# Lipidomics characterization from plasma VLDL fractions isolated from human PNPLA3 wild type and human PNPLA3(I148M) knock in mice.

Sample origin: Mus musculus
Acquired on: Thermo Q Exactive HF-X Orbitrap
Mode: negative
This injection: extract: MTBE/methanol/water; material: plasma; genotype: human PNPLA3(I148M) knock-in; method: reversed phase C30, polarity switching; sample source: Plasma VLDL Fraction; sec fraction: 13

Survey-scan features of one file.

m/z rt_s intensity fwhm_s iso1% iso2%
225.0267 9 8.2e4 12 - -
299.9192 13 1.6e5 5 - -
247.9834 13 1.3e5 12 - -
316.9613 13 5.4e4 9 - -
209.9266 18 2.1e5 6 - -
207.8367 18 1.9e5 4 - -
248.9408 19 1.7e5 51 - -
249.0020 19 1.4e5 51 - -
346.8847 22 5.3e4 22 - -
249.0413 24 2.2e5 8 - -
312.0429 26 5.2e4 8 - -
328.9044 27 5.1e4 13 - -
229.0376 28 5.4e4 21 - -
249.0100 29 7.5e4 24 - -
249.2139 30 5.1e4 17 - -
622.8620 30 7.9e4 37 - -
604.8518 30 6.8e4 44 - -
265.0717 33 6.0e4 45 - -
500.9067 33 5.8e4 48 - -
346.8601 33 5.2e4 31 - -
215.8683 34 2.0e5 4 - -
352.8543 34 7.3e4 8 - -
536.9296 39 6.8e4 33 - -
424.8887 40 9.4e4 27 - -
248.8281 40 6.4e4 33 - -
538.9267 43 6.8e4 22 - -
371.8765 43 5.5e4 43 - -
229.0375 44 6.5e4 13 - -
384.9360 45 4.9e4 13 - -
562.8747 46 1.8e5 41 - -
568.8930 46 5.0e4 17 - -
226.9657 47 6.2e4 45 - -
446.9067 47 5.0e4 34 - -
297.9854 48 5.6e4 18 - -
337.9065 48 1.9e5 46 - -
392.8199 48 4.9e4 13 - -
378.9331 50 1.1e5 46 - -
588.9004 51 8.3e4 20 - -
339.9046 52 9.7e4 39 - -
227.9065 53 1.0e5 15 - -
390.8720 53 1.0e5 5 - -
237.9309 53 7.0e4 10 - -
380.9312 53 5.3e4 26 - -
236.9297 54 2.0e5 5 - -
235.9335 54 5.0e4 15 - -
247.9830 55 7.8e4 5 - -
227.0283 55 5.4e4 13 - -
225.0138 58 1.1e5 29 - -
301.5257 58 7.5e4 26 - -
248.8292 58 6.1e4 24 - -
220.8551 60 1.9e5 4 - -
240.9288 60 1.8e5 4 - -
270.7986 60 1.8e5 4 - -
230.8999 60 1.7e5 4 - -
286.8622 60 1.6e5 4 - -
308.9164 60 1.6e5 4 - -
266.8044 60 1.4e5 4 - -
220.8710 60 1.3e5 4 - -
276.8330 60 1.2e5 5 - -
364.8783 60 1.1e5 5 - -
366.8755 60 9.7e4 4 - -
269.8444 61 2.2e5 4 - -
219.8625 61 2.0e5 6 - -
307.8981 61 2.0e5 6 - -
218.9653 61 1.7e5 4 - -
374.9070 61 1.7e5 4 - -
288.8591 61 1.7e5 4 - -
298.8878 61 1.2e5 6 - -
354.8496 61 1.2e5 4 - -
303.9142 61 5.3e4 14 - -
349.9455 62 1.3e5 5 - -
213.8730 62 1.3e5 8 - -
259.9363 62 9.1e4 10 - -
227.8940 62 7.8e4 4 - -
442.8949 62 7.4e4 11 - -
462.9077 62 7.1e4 15 - -
422.8371 62 6.4e4 9 - -
496.8687 63 1.6e5 15 - -
492.8746 63 1.3e5 15 - -
510.8835 63 1.3e5 14 - -
542.8498 63 9.3e4 19 - -
352.9975 63 9.2e4 9 - -
222.8783 63 8.4e4 4 - -
532.8266 63 6.9e4 18 - -
492.8223 63 6.3e4 11 - -
343.9953 64 1.6e5 13 - -
248.9495 64 1.4e5 49 - -
498.8662 64 8.1e4 7 - -
226.9658 64 8.0e4 15 - -
261.1207 64 5.6e4 11 - -
568.8410 64 5.5e4 10 - -
458.9136 65 1.0e5 12 - -
216.8796 65 6.1e4 6 - -
476.9236 65 5.1e4 15 - -
246.9059 65 2.1e5 10 - -
244.9083 65 1.7e5 11 - -
544.8460 65 9.0e4 17 - -
241.1446 65 7.3e4 12 - -
490.8245 65 5.7e4 11 - -
249.0019 66 1.8e5 7 - -
248.9408 66 1.7e5 9 - -
508.8880 66 1.3e5 14 - -
528.8328 66 1.0e5 18 - -
530.8297 66 8.4e4 20 - -
474.9267 66 7.9e4 10 - -
208.0726 66 7.4e4 27 - -
284.1142 66 6.5e4 5 - -
546.8430 66 5.3e4 14 - -
223.8484 66 5.0e4 7 - -
239.0926 67 2.2e5 10 - -
460.9108 67 1.1e5 16 - -
482.9581 67 6.9e4 22 - -
568.8936 67 6.0e4 18 - -
494.8718 68 1.7e5 15 - -
526.8359 68 7.8e4 18 - -
251.0963 68 7.3e4 5 - -
618.8679 68 5.8e4 17 - -
346.8845 68 5.2e4 5 - -
227.0715 68 5.1e4 7 - -
214.1449 68 5.0e4 5 - -
228.1603 69 7.0e4 8 - -
238.0726 69 5.9e4 7 - -
578.8698 69 5.5e4 10 - -
239.0673 69 5.2e4 78 - -
456.8983 70 5.8e4 18 - -
259.0366 70 5.8e4 5 - -
452.9236 70 5.5e4 10 - -
329.1085 71 8.9e4 15 - -
204.9566 71 6.4e4 29 - -
447.1350 72 1.9e5 9 - -
258.1353 73 5.3e4 6 - -
221.0820 74 5.3e4 14 - -
550.9454 75 5.0e4 16 - -
253.1447 76 1.1e5 13 - -
346.8599 76 5.6e4 7 - -
213.0556 77 1.1e5 8 - -
295.1556 77 9.2e4 9 - -
248.8269 77 6.5e4 17 - -
324.9688 77 6.2e4 10 - -
201.1131 78 1.7e5 8 - -
322.9710 78 8.7e4 10 - -
207.8306 78 5.6e4 8 - -
538.9734 78 1.4e5 8 - -
378.9190 78 5.0e4 15 - -
246.8528 80 5.3e4 13 - -
224.8034 81 1.0e5 48 - -
221.1545 81 5.5e4 10 - -
309.1714 82 2.2e5 9 - -
333.0772 82 1.1e5 7 - -
249.9633 82 5.5e4 20 - -
362.8759 83 1.8e5 4 - -
373.9539 83 9.9e4 6 - -
287.0677 83 6.8e4 11 - -
215.1286 83 6.2e4 8 - -
232.9316 84 2.2e5 4 - -
219.8456 84 2.1e5 4 - -
325.1848 84 1.2e5 6 - -
260.9165 84 1.1e5 8 - -
248.8504 84 8.6e4 16 - -
272.8991 84 8.6e4 7 - -
238.8581 84 8.4e4 5 - -
301.5247 84 4.9e4 37 - -
236.1056 85 1.2e5 8 - -
239.1293 86 1.6e5 10 - -
248.9408 87 1.7e5 8 - -
317.0825 87 1.0e5 6 - -
242.0827 87 1.8e5 8 - -
249.0022 87 1.3e5 8 - -
528.8327 87 5.3e4 7 - -
409.1089 88 2.2e5 8 26 -
297.9855 88 5.1e4 7 - -
523.1018 89 1.5e5 12 36 -
312.0429 90 5.3e4 23 - -
282.0985 91 9.6e4 8 - -
325.0544 92 5.6e4 5 - -
256.9555 95 1.6e5 49 - -
514.8943 95 5.3e4 8 - -
394.8915 95 4.9e4 25 - -
293.1403 96 2.0e5 9 - -
223.7980 97 2.2e5 122 - -
226.8010 97 9.4e4 32 - -
249.9636 97 5.0e4 11 - -
249.0062 97 1.6e5 9 - -
248.9450 97 1.6e5 12 - -
225.0131 98 8.1e4 17 - -
229.0080 98 6.7e4 22 - -
456.8981 98 5.7e4 13 - -
219.0984 99 5.8e4 49 - -
265.1483 100 1.7e5 10 - -
248.9404 100 1.4e5 14 - -
289.0876 100 9.1e4 8 - -
298.1569 101 6.8e4 9 - -
235.9192 101 5.7e4 13 - -
248.8280 101 5.4e4 19 - -
227.0283 102 6.3e4 43 - -
229.0375 102 5.7e4 14 - -
209.8337 104 1.6e5 4 - -
347.8759 104 1.5e5 42 - -
222.8977 105 9.9e4 125 - -
202.9180 106 5.0e4 8 - -
249.0023 108 1.4e5 14 - -
233.1546 108 8.4e4 7 - -
338.1251 108 5.9e4 8 - -
225.7957 109 1.3e5 99 - -
260.9162 109 5.6e4 22 - -
236.9294 112 1.7e5 6 - -
237.9307 112 7.1e4 10 - -
209.9266 112 6.2e4 8 - -
246.8527 113 5.3e4 9 - -
221.8006 115 1.7e5 121 - -
248.8307 115 4.9e4 9 - -
250.9808 116 5.3e4 30 - -
335.8917 117 5.4e4 15 - -
248.9384 118 8.8e4 4 - -
248.9496 119 1.3e5 6 - -
225.0084 119 8.6e4 36 - -
248.8962 120 1.9e5 6 - -
249.9635 120 5.1e4 11 - -
394.8913 121 5.8e4 14 - -
236.9296 122 1.0e5 19 - -
248.9424 123 2.0e5 19 - -
550.9453 123 6.4e4 39 - -
219.0984 123 6.0e4 15 - -
214.8792 123 5.8e4 37 - -
582.9093 123 5.1e4 16 - -
250.1604 123 5.0e4 12 - -
428.9616 123 5.9e4 8 - -
331.9731 123 5.4e4 18 - -
297.9855 123 5.3e4 10 - -
249.1178 123 5.2e4 29 - -
283.1917 124 9.4e4 16 - -
225.8973 126 9.3e4 8 - -
249.0021 127 1.5e5 10 - -
212.9648 127 6.3e4 70 - -
248.7303 128 7.7e4 7 - -
215.8683 128 6.3e4 6 - -
380.9312 129 8.5e4 120 - -
624.8594 129 5.3e4 31 - -
249.9638 131 5.4e4 18 - -
285.9092 131 7.8e4 42 - -
304.9145 131 4.9e4 8 - -
248.8268 132 5.9e4 12 - -
227.0282 132 5.6e4 52 - -
242.1766 132 5.4e4 23 - -
514.9215 132 5.0e4 41 - -
481.9238 133 7.0e4 19 - -
225.8972 134 1.8e5 3 - -
348.8586 134 1.1e5 13 - -
239.9029 134 7.2e4 33 - -
312.9213 134 5.7e4 34 - -
237.9308 134 5.3e4 14 - -
249.0067 135 1.7e5 9 - -
248.9448 135 1.6e5 10 - -
586.8372 136 5.6e4 4 - -
654.8256 136 5.2e4 34 - -
212.9790 137 5.0e4 41 - -
346.9965 137 4.9e4 12 - -
371.8764 138 1.1e5 47 - -
446.9064 139 6.5e4 28 - -
331.9731 140 6.3e4 21 - -
248.9403 142 1.4e5 4 - -
249.0023 143 1.4e5 4 - -
226.8008 145 6.9e4 27 - -
235.9192 147 5.3e4 9 - -
248.9447 148 1.7e5 5 - -
582.9085 148 5.1e4 16 - -
225.0109 148 1.0e5 32 - -
359.9030 149 6.3e4 35 - -
249.2141 149 6.2e4 21 - -
514.8939 149 5.3e4 21 - -
485.1399 151 9.0e4 10 - -
262.9897 152 5.6e4 7 - -
264.1612 153 7.7e4 16 - -
356.8889 153 5.5e4 26 - -
378.9330 154 1.7e5 114 - -
224.8952 155 7.6e4 114 - -
249.0062 156 1.7e5 13 - -
209.9264 156 1.5e5 4 - -
236.9299 156 1.2e5 6 - -
227.7933 156 5.5e4 8 - -
248.9453 156 1.7e5 7 - -
248.9496 157 1.6e5 38 - -
229.0374 158 5.9e4 10 - -
245.9891 161 5.8e4 18 - -
219.0984 161 5.3e4 8 - -
248.9398 162 1.9e5 10 - -
250.1605 162 5.4e4 38 - -
249.0020 163 1.8e5 4 - -
352.8544 163 1.3e5 6 - -
209.8336 165 2.0e5 4 - -
273.8280 165 1.4e5 4 - -
209.9266 165 1.3e5 5 - -
390.8716 165 8.6e4 5 - -
446.9063 165 6.6e4 13 - -
304.9145 165 5.9e4 6 - -
438.8077 165 5.6e4 14 - -
210.8978 165 5.5e4 37 - -
624.8588 165 5.0e4 12 - -
229.0080 166 8.4e4 30 - -
284.9430 166 5.6e4 15 - -
456.8982 167 5.8e4 19 - -
456.7975 168 5.5e4 15 - -
312.9213 169 5.0e4 21 - -
552.9424 170 5.1e4 6 - -
248.7300 171 9.9e4 32 - -
348.8592 172 1.7e5 9 - -
285.9092 172 1.4e5 5 - -
260.9162 172 1.1e5 7 - -
272.8989 172 7.5e4 40 - -
200.9192 172 7.4e4 6 - -
239.9029 172 7.1e4 26 - -
248.8265 172 6.4e4 7 - -
602.8542 173 5.0e4 11 - -
506.8725 173 4.9e4 9 - -
229.0375 173 5.7e4 18 - -
561.8784 174 5.8e4 73 - -
359.9029 174 5.5e4 14 - -
235.9192 174 5.0e4 9 - -
248.9449 175 1.9e5 12 - -
248.8300 175 7.3e4 26 - -
226.8009 177 5.4e4 23 - -
339.2005 178 1.7e5 15 - -
249.0025 178 1.5e5 4 - -
250.1606 179 5.6e4 27 - -
481.9238 180 6.4e4 23 - -
663.4362 181 5.8e4 7 - -
230.0416 181 5.1e4 30 - -
219.0984 182 6.3e4 34 - -
540.9241 182 5.2e4 29 - -
230.9560 182 1.3e5 17 - -
486.9524 182 6.5e4 40 - -
362.9417 182 5.2e4 5 - -
262.9897 183 5.5e4 12 - -
514.8939 183 4.9e4 10 - -
588.8357 183 4.9e4 9 - -
248.9371 184 9.6e4 7 - -
249.2141 184 6.7e4 14 - -
508.8938 184 5.4e4 44 - -
640.8094 184 5.2e4 10 - -
610.8427 184 5.2e4 9 - -
304.9144 185 5.8e4 8 - -
248.9448 188 1.8e5 11 - -
204.9566 190 6.8e4 37 - -
214.8792 190 6.2e4 42 - -
248.7300 192 1.0e5 8 - -
534.9313 193 6.3e4 32 - -
456.8981 193 6.1e4 70 - -
485.3387 194 1.4e5 8 - -
634.8807 194 5.4e4 15 - -
438.8080 194 5.3e4 23 - -
248.9495 195 1.7e5 10 - -
249.9636 195 6.2e4 10 - -
658.8192 195 5.6e4 17 - -
238.0081 196 1.2e5 151 - -
294.1795 196 5.2e4 10 - -
325.1848 197 2.2e5 4 - -
236.9300 197 2.1e5 4 - -
257.9397 197 2.1e5 4 - -
311.1693 197 1.7e5 3 - -
225.9084 197 1.4e5 133 - -
303.9141 197 1.3e5 7 - -
844.9484 197 1.0e5 23 - -
242.1766 197 7.4e4 27 - -
492.8561 197 7.1e4 50 - -
239.9029 197 7.0e4 45 - -
335.8918 197 5.7e4 13 - -
490.8589 197 5.1e4 35 - -
272.0509 197 5.1e4 15 - -
392.8200 198 1.1e5 23 - -
624.8588 198 7.7e4 32 - -
602.8538 198 6.3e4 20 - -
356.8885 198 6.1e4 14 - -
244.0552 198 5.9e4 39 - -
247.7947 198 5.6e4 30 - -
394.8911 199 5.2e4 17 - -
235.9192 199 5.1e4 30 - -
248.9449 200 1.4e5 4 - -
494.8527 200 6.0e4 19 - -
371.1191 200 5.9e4 18 - -
316.0959 200 5.5e4 9 - -
249.0082 201 1.4e5 8 - -
513.3693 201 1.2e5 10 - -
641.3786 201 1.0e5 5 - -
248.9373 201 7.8e4 5 - -
245.9890 201 6.1e4 18 - -
249.2139 201 5.8e4 5 - -
227.9065 206 9.7e4 21 - -
249.1173 206 6.3e4 27 - -
642.8074 206 6.3e4 86 - -
582.9090 207 7.5e4 61 - -
576.8829 207 5.9e4 32 - -
652.8290 207 6.9e4 39 - -
522.9106 207 6.7e4 15 - -
588.8360 207 5.8e4 16 - -
514.8941 208 5.6e4 30 - -
248.9375 210 1.2e5 9 - -
484.3324 210 9.2e4 7 - -
201.0990 210 5.4e4 6 - -
357.9046 211 1.3e5 44 - -
486.9523 211 5.9e4 25 - -
